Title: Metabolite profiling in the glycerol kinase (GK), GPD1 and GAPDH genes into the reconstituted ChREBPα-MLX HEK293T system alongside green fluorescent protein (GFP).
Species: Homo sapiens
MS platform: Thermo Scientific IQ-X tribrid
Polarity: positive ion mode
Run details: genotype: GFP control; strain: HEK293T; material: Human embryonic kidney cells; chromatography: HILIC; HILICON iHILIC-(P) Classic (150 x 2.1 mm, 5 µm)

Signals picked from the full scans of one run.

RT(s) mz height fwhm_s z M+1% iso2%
489 950.821 5.1e4 12 - - -
490 470.144 6.2e5 8 1 17 -
490 255.065 3.7e5 8 - - -
490 296.117 1.8e5 11 - - -
490 451.096 8.8e4 6 - - -
490 218.114 8.6e4 15 - - -
490 302.064 6.5e4 6 - - -
492 336.123 1.6e5 8 - - -
492 490.226 1.5e5 8 - - -
492 115.087 7.9e4 8 - - -
492 340.028 5.5e4 8 - - -
493 191.066 4.0e5 8 - - -
493 333.177 3.1e5 8 1 11 -
493 325.044 2.3e5 8 - - -
493 244.166 2.2e5 21 - - -
493 329.219 1.8e5 8 - - -
493 246.080 1.5e5 16 - - -
493 113.071 1.4e5 9 - - -
493 165.113 1.0e5 9 - - -
493 560.080 7.6e4 9 - - -
493 250.051 5.8e4 8 - - -
493 246.108 5.2e4 6 - - -
493 177.101 3.9e4 6 - - -
495 205.082 3.8e5 8 - - -
495 276.119 3.8e5 8 1 13 -
495 187.072 3.0e5 8 - - -
495 272.172 1.1e5 13 - - -
495 136.590 1.0e5 9 - - -
495 242.043 7.1e4 6 - - -
495 249.064 6.2e4 9 - - -
495 335.064 3.7e4 7 - - -
497 791.156 3.0e5 9 1 29 -
497 305.081 2.4e5 7 - - -
497 425.045 1.9e5 10 - - -
497 132.071 8.5e4 15 - - -
497 296.065 7.1e4 7 - - -
497 915.173 5.7e4 9 - - -
497 160.133 5.6e4 24 - - -
498 391.194 1.8e5 10 - - -
498 315.059 9.0e4 7 - - -
